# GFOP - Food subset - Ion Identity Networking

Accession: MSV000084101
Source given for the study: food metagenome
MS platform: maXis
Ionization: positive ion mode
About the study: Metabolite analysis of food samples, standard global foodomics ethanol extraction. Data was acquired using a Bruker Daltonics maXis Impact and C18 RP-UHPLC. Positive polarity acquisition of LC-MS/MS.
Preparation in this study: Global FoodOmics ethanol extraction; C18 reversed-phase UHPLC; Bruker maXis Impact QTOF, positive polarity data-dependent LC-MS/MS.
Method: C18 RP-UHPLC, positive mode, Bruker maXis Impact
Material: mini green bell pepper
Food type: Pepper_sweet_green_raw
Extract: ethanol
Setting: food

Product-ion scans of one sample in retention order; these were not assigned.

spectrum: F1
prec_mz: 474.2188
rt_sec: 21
peakList:
  86.0967: 0.34
  132.1021: 1.00
  133.0610: 0.26
  133.1056: 0.09
  134.0452: 0.05

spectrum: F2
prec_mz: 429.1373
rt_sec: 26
peakList:
  200.0423: 0.06
  219.0209: 0.05
  247.0393: 0.05
  283.0391: 0.07
  411.1228: 0.10
  429.1364: 1.00

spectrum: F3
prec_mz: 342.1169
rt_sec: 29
peakList:
  105.0323: 0.08
  163.0770: 0.11
  180.0889: 0.09
  252.0833: 0.05
  282.0960: 0.12
  342.1165: 1.00

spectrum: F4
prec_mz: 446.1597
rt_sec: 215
peakList:
  183.0783: 0.04
  257.0945: 0.03
  299.0552: 0.62
  300.0631: 0.18
  311.0545: 0.08
  313.0722: 0.13
  323.0486: 0.03
  325.0657: 0.03
  327.0549: 0.04
  329.0655: 1.00
  330.0709: 0.14
  339.0891: 0.18
  341.0709: 0.04
  353.0631: 0.13
  359.0760: 0.13
  365.0630: 0.07
  367.0820: 0.07
  371.0834: 0.05
  383.0779: 0.12
  395.0782: 0.12
  413.0841: 0.29
  414.0938: 0.04
  431.0949: 0.27
  432.0991: 0.04

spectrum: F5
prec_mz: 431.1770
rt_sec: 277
peakList:
  95.0850: 0.05
  105.0717: 0.06
  121.0992: 0.08
  155.0289: 0.06
  177.0084: 0.06
  189.0114: 0.07
  191.0398: 0.06
  194.9976: 0.06
  200.0468: 0.15
  201.0101: 0.09
  213.0064: 0.05
  219.0217: 0.24
  237.0280: 0.49
  255.0381: 0.09
  261.0298: 0.19
  272.0691: 0.09
  277.0045: 0.07
  279.0392: 1.00
  280.0412: 0.11
  297.0498: 0.07
  321.0547: 0.14
  353.1788: 0.06
  371.1879: 0.05
  393.0725: 0.06

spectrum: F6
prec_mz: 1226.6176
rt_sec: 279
peakList:
  84.0816: 0.04
  144.1020: 0.04
  147.0653: 0.04
  306.1571: 0.03
  450.1973: 0.10
  451.2021: 0.03
  466.1920: 0.07
  468.2080: 0.81
  469.2120: 0.16
  470.2148: 0.03
  1226.6193: 1.00

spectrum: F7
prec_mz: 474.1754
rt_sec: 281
peakList:
  81.0719: 0.05
  93.0717: 0.05
  107.0861: 0.03
  119.0856: 0.04
  121.1036: 0.09
  127.0387: 0.04
  145.1034: 0.05
  149.1345: 0.06
  158.9993: 0.04
  161.1355: 0.04
  177.0085: 0.04
  189.0050: 0.04
  189.1614: 0.06
  194.9995: 0.03
  201.0080: 0.07
  219.0180: 0.21
  237.0284: 0.47
  255.0389: 0.09
  261.0305: 0.26
  279.0401: 1.00
  280.0436: 0.06
  281.0492: 0.04
  297.0469: 0.04
  307.0253: 0.04
  321.0491: 0.14
  335.0681: 0.04
  347.0284: 0.05
  389.0437: 0.09

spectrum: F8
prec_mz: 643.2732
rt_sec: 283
peakList:
  85.0297: 0.10
  107.0867: 0.06
  121.1024: 0.07
  129.0539: 0.08
  135.1164: 0.13
  147.1181: 0.07
  191.0400: 0.08
  200.0451: 0.30
  219.0179: 0.09
  237.0300: 0.12
  261.0296: 0.24
  272.0663: 0.93
  279.0396: 1.00
  280.0425: 0.09
  321.0508: 0.30
  333.0494: 0.12
  361.0444: 0.10
  393.0720: 0.55
  394.0773: 0.07
  405.0710: 0.13
  423.0833: 0.07
  467.1073: 0.27
  483.1036: 0.65
  484.1079: 0.13
  489.2550: 0.10
  570.2433: 0.06
  570.7477: 0.07
  643.2730: 0.44

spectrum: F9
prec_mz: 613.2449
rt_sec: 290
peakList:
  85.0292: 0.07
  107.0859: 0.04
  129.0540: 0.05
  147.1183: 0.04
  215.1809: 0.04
  219.0170: 0.05
  237.0288: 0.12
  261.0290: 0.18
  271.2440: 0.08
  279.0398: 1.00
  280.0428: 0.08
  297.0527: 0.04
  307.0357: 0.03
  321.0501: 0.27
  322.0544: 0.04
  335.0645: 0.12
  347.0273: 0.05
  363.0600: 0.04
  389.0396: 0.24
  390.0441: 0.04
  407.0509: 0.10
  467.0748: 0.12
  489.2592: 0.06

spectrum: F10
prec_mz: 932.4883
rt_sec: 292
peakList:
  84.0819: 0.08
  121.1038: 0.05
  123.1170: 0.04
  144.1065: 0.08
  149.1308: 0.07
  288.1466: 0.06
  303.2321: 0.05
  306.1540: 0.06
  450.2001: 0.08
  451.2079: 0.05
  466.1923: 0.07
  468.2122: 0.75
  469.2167: 0.19
  608.3782: 0.04
  630.2554: 0.07
  770.4278: 0.13
  771.4384: 0.07
  932.4854: 1.00

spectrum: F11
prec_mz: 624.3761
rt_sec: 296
peakList:
  304.1399: 0.05
  306.1560: 0.14
  477.9903: 0.04
  540.0074: 0.11
  558.0182: 0.04
  622.0307: 1.00
  624.3757: 0.15

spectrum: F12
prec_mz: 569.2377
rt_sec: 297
peakList:
  85.0278: 0.04
  107.0856: 0.05
  119.0864: 0.03
  121.1021: 0.04
  129.0551: 0.04
  147.1192: 0.04
  149.1337: 0.04
  158.9766: 0.04
  161.1317: 0.04
  163.1485: 0.04
  174.9695: 0.07
  200.9879: 0.04
  210.9682: 0.04
  234.9900: 0.21
  253.0003: 0.08
  261.0100: 0.08
  271.2453: 0.06
  275.0061: 0.06
  275.9958: 0.07
  277.0011: 1.00
  278.0032: 0.10
  279.0031: 0.06
  295.0146: 0.18
  321.0285: 0.05
  337.0208: 0.07
  343.1736: 0.07
  381.0562: 0.04
  505.2213: 0.05

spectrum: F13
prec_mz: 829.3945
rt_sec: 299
peakList:
  120.0810: 0.04
  146.0609: 0.07
  250.1563: 1.00
  251.1592: 0.15
  293.1299: 0.06
  310.1931: 0.11
  312.2079: 0.05
  338.1880: 0.14
  339.1902: 0.03
  356.1985: 0.14
  357.2016: 0.03
  474.2041: 0.05
  723.3531: 0.06
  724.3549: 0.04
  829.3949: 0.38

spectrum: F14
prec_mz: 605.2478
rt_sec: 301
peakList:
  85.0294: 0.06
  129.0545: 0.07
  147.1177: 0.04
  161.1325: 0.03
  163.1495: 0.04
  201.0091: 0.05
  203.1806: 0.03
  219.0179: 0.10
  237.0286: 0.17
  255.0395: 0.04
  261.0296: 0.19
  271.2445: 0.10
  279.0403: 1.00
  280.0423: 0.09
  283.0358: 0.03
  297.0518: 0.05
  307.0370: 0.03
  321.0506: 0.26
  322.0558: 0.04
  335.0648: 0.11
  347.0297: 0.05
  363.0632: 0.03
  389.0417: 0.25
  390.0449: 0.04
  407.0528: 0.07
  467.0719: 0.11
  489.2541: 0.06

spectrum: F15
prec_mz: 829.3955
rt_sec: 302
peakList:
  120.0818: 0.04
  146.0618: 0.07
  250.1564: 1.00
  251.1579: 0.15
  293.1300: 0.04
  310.1937: 0.09
  311.1984: 0.03
  312.2043: 0.05
  338.1881: 0.12
  339.1886: 0.05
  356.1966: 0.14
  357.2038: 0.04
  363.0938: 0.04
  365.1060: 0.03
  474.2026: 0.08
  475.2089: 0.04
  723.3505: 0.06
  829.3914: 0.44

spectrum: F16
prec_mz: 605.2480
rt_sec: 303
peakList:
  85.0296: 0.07
  107.0869: 0.03
  129.0554: 0.06
  147.1190: 0.03
  149.1336: 0.03
  161.1338: 0.04
  219.0190: 0.09
  237.0299: 0.15
  261.0291: 0.22
  271.2425: 0.06
  279.0401: 1.00
  280.0442: 0.09
  297.0504: 0.04
  307.0349: 0.04
  321.0510: 0.24
  335.0673: 0.12
  347.0303: 0.07
  389.0407: 0.23
  390.0425: 0.04
  407.0516: 0.06
  467.0747: 0.12
  489.2537: 0.09

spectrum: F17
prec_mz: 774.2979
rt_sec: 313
peakList:
  71.0509: 0.07
  85.0270: 0.07
  129.0528: 0.06
  135.1194: 0.05
  177.0561: 1.00
  178.0588: 0.09
  237.0274: 0.06
  249.0635: 0.05
  261.0328: 0.17
  279.0410: 0.77
  280.0426: 0.05
  305.1047: 0.25
  307.0338: 0.05
  321.0512: 0.25
  323.1184: 0.07
  335.0681: 0.11
  347.0345: 0.09
  389.0399: 0.19
  390.0437: 0.07
  407.0539: 0.10
  423.0773: 0.05
  467.0736: 0.18
  476.1179: 0.05
  489.2570: 0.06
  523.1161: 0.05
  583.1380: 0.07
  601.1443: 0.09
  685.1669: 0.09

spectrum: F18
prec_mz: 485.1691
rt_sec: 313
peakList:
  85.0295: 0.04
  97.0289: 0.06
  127.0382: 0.06
  145.0306: 0.24
  163.0642: 0.04
  177.0564: 1.00
  178.0593: 0.19

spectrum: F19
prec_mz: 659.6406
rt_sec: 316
peakList:
  84.0823: 0.07
  85.0283: 0.05
  107.0860: 0.05
  133.1026: 0.06
  144.1014: 0.10
  147.1169: 0.06
  149.1337: 0.06
  177.0560: 0.05
  219.0198: 0.14
  237.0290: 0.17
  246.1354: 0.05
  261.0297: 0.22
  277.0026: 0.08
  279.0405: 1.00
  280.0412: 0.12
  306.1558: 0.10
  307.0293: 0.06
  321.0500: 0.28
  335.0665: 0.15
  347.0304: 0.05
  389.0428: 0.23
  390.0462: 0.07
  407.0570: 0.08
  450.2042: 0.13
  466.1905: 0.06
  467.0746: 0.10
  468.2097: 0.50
  469.2157: 0.09

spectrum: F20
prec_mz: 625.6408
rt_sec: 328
peakList:
  393.9724: 0.03
  455.9876: 0.03
  475.9955: 0.04
  477.9925: 0.06
  540.0078: 0.17
  541.0103: 0.05
  558.0177: 0.06
  622.0309: 1.00
  623.0344: 0.51
  624.0375: 0.08

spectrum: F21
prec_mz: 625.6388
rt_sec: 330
peakList:
  393.9716: 0.04
  455.9907: 0.04
  475.9967: 0.03
  477.9907: 0.06
  540.0089: 0.15
  541.0117: 0.03
  558.0187: 0.06
  622.0312: 1.00
  623.0339: 0.46
  624.0358: 0.09

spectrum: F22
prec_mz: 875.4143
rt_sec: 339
peakList:
  109.1024: 0.07
  121.1031: 0.06
  145.0509: 0.05
  279.0329: 0.09
  283.2067: 0.06
  321.0500: 0.06
  451.1054: 0.46
  487.1998: 0.07
  489.2570: 0.09
  533.2957: 0.09
  533.7935: 0.06
  560.2286: 0.11
  560.7323: 0.07
  563.2486: 0.08
  631.3195: 0.18
  631.8264: 0.06
  636.2925: 0.08
  644.3429: 0.07
  670.3282: 0.15
  670.8317: 0.10
  671.2662: 0.06
  704.3531: 1.00
  704.8565: 0.72
  705.3587: 0.41
  705.8520: 0.18
  706.3621: 0.09
  751.3280: 0.07
  752.3247: 0.06

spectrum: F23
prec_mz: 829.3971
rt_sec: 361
peakList:
  118.0665: 0.07
  120.0815: 0.18
  146.0603: 1.00
  147.0647: 0.09
  211.1433: 0.07
  217.1331: 0.06
  265.1362: 0.11
  270.1118: 0.06
  282.1152: 0.05
  291.1138: 0.67
  292.1179: 0.17
  293.1290: 0.18
  294.1321: 0.06
  309.1244: 0.30
  355.1328: 0.25
  356.1323: 0.08
  417.1859: 0.08
  429.1794: 0.07
  474.2030: 0.17
  475.2079: 0.05
  500.1855: 0.21
  501.1844: 0.06
  602.2395: 0.07
  619.2563: 0.41
  620.2639: 0.19
  621.2594: 0.05
  716.3087: 0.04
  829.3907: 0.10

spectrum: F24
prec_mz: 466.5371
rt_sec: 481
peakList:
  265.2493: 0.05
  339.2888: 0.34
  340.3000: 0.07
  466.5357: 1.00

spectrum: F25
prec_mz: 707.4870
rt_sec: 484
peakList:
  291.2306: 0.05
  707.4952: 1.00

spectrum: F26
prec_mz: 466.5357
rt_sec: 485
peakList:
  155.0121: 0.04
  339.2896: 0.12
  466.5359: 1.00

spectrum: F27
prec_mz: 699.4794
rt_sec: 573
peakList:
  95.0844: 0.06
  155.0135: 0.05
  313.2747: 0.09
  571.4744: 0.14
  573.4931: 0.10
  574.5016: 0.07
  575.5034: 0.19
  576.4937: 0.06
  577.5209: 0.18
  599.5115: 0.07
  699.4772: 1.00

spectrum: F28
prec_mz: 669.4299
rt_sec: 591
peakList:
  287.0577: 0.06
  573.4910: 0.05
  575.5026: 0.10
  646.4174: 0.09
  646.9299: 0.11
  667.4114: 0.17
  669.4277: 1.00

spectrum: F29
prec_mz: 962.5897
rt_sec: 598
peakList:
  681.3489: 0.06
  682.3585: 0.02
  683.3691: 0.05
  684.3711: 0.02
  736.5236: 0.01
  799.5258: 0.02
  962.5916: 1.00

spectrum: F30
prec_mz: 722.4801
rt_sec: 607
peakList:
  95.0846: 0.05
  109.1017: 0.05
  121.1013: 0.08
  135.1160: 0.06
  148.9981: 1.00
  167.0083: 0.14
  283.2844: 0.10
  335.2568: 0.05
  337.2793: 0.05
  339.2900: 0.07
  443.2495: 0.07
  465.2406: 0.10
  537.5111: 0.10
  538.5107: 0.22
  539.5121: 0.14
  557.5291: 0.05
  573.4865: 0.28
  574.4901: 0.08
  577.5272: 0.06
  595.4720: 0.75
  596.4702: 0.30
  597.4806: 0.14
  598.4849: 0.06
  599.5028: 0.60
  600.5093: 0.16
  601.5059: 0.06
  720.4680: 0.05
  722.4811: 0.29
